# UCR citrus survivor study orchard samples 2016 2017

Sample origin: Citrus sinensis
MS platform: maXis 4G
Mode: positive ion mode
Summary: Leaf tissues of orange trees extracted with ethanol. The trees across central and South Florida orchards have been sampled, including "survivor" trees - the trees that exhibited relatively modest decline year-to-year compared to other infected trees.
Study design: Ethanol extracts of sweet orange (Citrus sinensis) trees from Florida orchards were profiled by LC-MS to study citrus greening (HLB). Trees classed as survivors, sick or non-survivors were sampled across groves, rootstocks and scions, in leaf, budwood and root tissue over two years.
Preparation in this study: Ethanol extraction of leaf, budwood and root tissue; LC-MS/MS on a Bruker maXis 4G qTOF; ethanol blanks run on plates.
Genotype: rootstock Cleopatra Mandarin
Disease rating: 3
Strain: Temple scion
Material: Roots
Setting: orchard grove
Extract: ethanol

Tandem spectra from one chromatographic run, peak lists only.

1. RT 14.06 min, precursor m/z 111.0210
m/e  Relative
97.009  999
106.014  999
111.019  914
98.005  760
109.020  488
88.005  329
100.011  278
108.093  193
105.984  170
78.998  165
98.048  165
92.948  136
101.011  131
108.889  114
100.947  79
101.061  62

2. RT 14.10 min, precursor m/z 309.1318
m/e  Relative
309.131  999
80.950  138
140.084  122
109.102  119
268.304  107
270.148  88
138.908  84
293.159  80
90.975  77
140.904  77
242.845  77
285.026  77
133.075  69
158.962  69
307.157  57

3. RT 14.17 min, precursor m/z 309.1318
m/e  Relative
309.134  999
90.978  309
184.889  170
148.097  103
240.910  103
80.945  95
90.958  83
183.014  83
111.119  79
264.117  79
307.184  79
240.065  75
153.049  71
269.119  67
158.961  63
262.875  63
242.099  59
187.110  55

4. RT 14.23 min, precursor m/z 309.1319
m/e  Relative
309.130  999
220.041  132
268.313  114
214.104  101
307.164  97
130.037  94
97.104  90
263.087  90
90.972  83
107.965  83
240.896  80
268.972  76
140.907  73
267.879  73
194.052  69
226.954  69
174.940  66
175.948  66
288.854  66
307.084  62
80.949  55
167.103  52

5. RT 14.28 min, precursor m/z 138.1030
m/e  Relative
138.104  999
109.079  112
110.064  112
80.048  100
122.059  100
122.088  100
134.069  52

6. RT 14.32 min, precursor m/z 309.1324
m/e  Relative
309.131  999
82.945  205
237.732  115
107.969  98
114.983  87
80.942  84
86.064  81
226.983  81
90.980  75
93.071  72
158.962  69
262.864  64
242.825  49
245.923  49
306.304  46
182.897  40
187.093  40
238.944  40
307.180  40

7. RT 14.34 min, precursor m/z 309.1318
m/e  Relative
309.131  999
90.973  133
268.300  130
243.952  121
138.901  107
226.230  104
140.894  102
218.898  93
269.160  79
280.898  79
174.942  73
144.987  71
185.093  71
196.115  71
238.913  71
307.181  71
184.887  68
268.966  65
196.977  59
206.055  59
159.965  56
204.904  45

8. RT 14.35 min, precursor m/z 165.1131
m/e  Relative
165.112  999
124.087  274
149.088  181
148.090  173
137.102  154
125.083  129
83.061  121
147.094  121
82.069  107
126.087  93
123.069  74
119.975  55
126.163  47
163.126  47

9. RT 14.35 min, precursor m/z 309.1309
m/e  Relative
309.131  999
172.980  188
90.974  150
80.949  140
307.196  134
199.881  92
192.907  86
307.160  73
90.956  70
268.986  70
306.983  70
82.943  67
140.974  54
241.915  54
107.965  48
184.894  48
262.887  45
288.855  41

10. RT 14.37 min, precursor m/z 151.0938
m/e  Relative
151.092  999
110.066  401
82.946  319
134.071  174
109.077  145
83.059  139
135.090  87
126.059  81

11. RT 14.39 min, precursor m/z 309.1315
m/e  Relative
309.131  999
80.949  215
268.305  129
242.915  92
140.898  80
294.169  75
174.934  72
174.058  69
238.907  69

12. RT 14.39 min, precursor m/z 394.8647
m/e  Relative
226.949  999
90.977  381
158.965  305
190.905  170
182.898  124
348.833  124
195.094  121
326.884  106
184.890  102
168.100  94
310.121  94
282.842  90
311.157  87
80.945  83
190.966  83
198.856  79
98.919  75
287.982  72
95.046  68
146.905  68
226.745  68
393.258  64

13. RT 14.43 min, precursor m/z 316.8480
m/e  Relative
80.947  999
82.945  217
148.938  131
276.955  128
274.889  122
108.044  118
216.121  89
90.971  85
257.125  76
290.076  56
278.811  53

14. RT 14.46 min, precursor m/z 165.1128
m/e  Relative
165.112  999
124.086  144
83.060  121
124.101  107
147.091  76
148.085  55
123.091  52
80.949  50
125.086  50
120.081  43
121.079  43
150.091  43
137.056  38
137.964  38
119.973  35
139.117  19

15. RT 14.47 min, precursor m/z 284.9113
m/e  Relative
80.948  999
216.919  700
283.277  420
241.285  373
90.978  369
158.965  360
279.908  331
283.175  299
233.901  233
261.898  201
82.947  173
160.991  135
258.876  131
240.852  121
210.883  117
198.098  112
240.971  112
245.141  112
260.898  107
158.096  103
262.949  103
240.911  98

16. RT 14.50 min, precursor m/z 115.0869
m/e  Relative
115.087  999
103.005  72

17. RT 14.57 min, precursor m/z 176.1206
m/e  Relative
176.120  999
160.092  135
107.967  67
134.074  64
158.073  50

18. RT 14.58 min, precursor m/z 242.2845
m/e  Relative
242.287  999
90.974  123
141.068  106
175.961  71
128.035  66
174.939  61
158.962  57
186.092  57
199.223  57
174.028  54
85.101  52
107.965  50
113.133  50
175.044  50
150.119  45

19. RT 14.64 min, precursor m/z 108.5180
m/e  Relative
98.014  999
106.016  230
76.003  199
86.998  192
98.953  135
97.982  90
86.079  77

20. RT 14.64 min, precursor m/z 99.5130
m/e  Relative
97.010  999
88.006  452
98.008  95
89.003  83
92.950  45

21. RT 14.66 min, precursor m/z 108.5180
m/e  Relative
98.014  999
87.005  456
97.011  124
96.010  110
106.016  88
105.004  41
89.002  39
100.025  34
86.954  31

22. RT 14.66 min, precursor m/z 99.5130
m/e  Relative
97.010  999
88.005  453
98.009  85
87.004  64

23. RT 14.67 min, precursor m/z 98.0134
m/e  Relative
98.014  999
88.004  822
87.006  483
96.010  293
95.981  177
74.937  145
75.948  116
87.894  99
84.947  88
88.125  56
89.974  49

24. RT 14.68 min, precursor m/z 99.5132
m/e  Relative
97.010  999
88.006  278
96.011  163
87.004  150
98.010  107
92.947  49
88.023  47
79.000  39

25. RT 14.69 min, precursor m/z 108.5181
m/e  Relative
96.010  999
87.005  739
98.014  386
95.033  105
105.018  83
100.016  81
78.002  73
106.015  71
99.015  63
86.006  61
77.003  54
96.036  41
94.998  32
97.030  32
99.950  32

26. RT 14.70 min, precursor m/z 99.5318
m/e  Relative
97.011  999
87.004  738
96.011  470
88.006  255
98.006  148
88.024  107
79.019  99
89.003  45
92.934  45
79.000  44
86.982  39
74.938  37
92.949  32

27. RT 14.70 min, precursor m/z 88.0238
m/e  Relative
79.020  999
86.010  743
77.002  589

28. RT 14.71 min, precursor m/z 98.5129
m/e  Relative
96.010  999
87.005  598
97.011  172
88.005  164
90.948  117
77.999  101
95.014  55
96.095  46
86.007  37
95.031  37

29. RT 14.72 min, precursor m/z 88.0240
m/e  Relative
86.006  999
74.941  862

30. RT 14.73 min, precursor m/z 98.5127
m/e  Relative
87.005  999
96.010  981
90.950  130
78.000  80
86.006  66
95.013  65
97.011  61
95.034  57
95.986  53
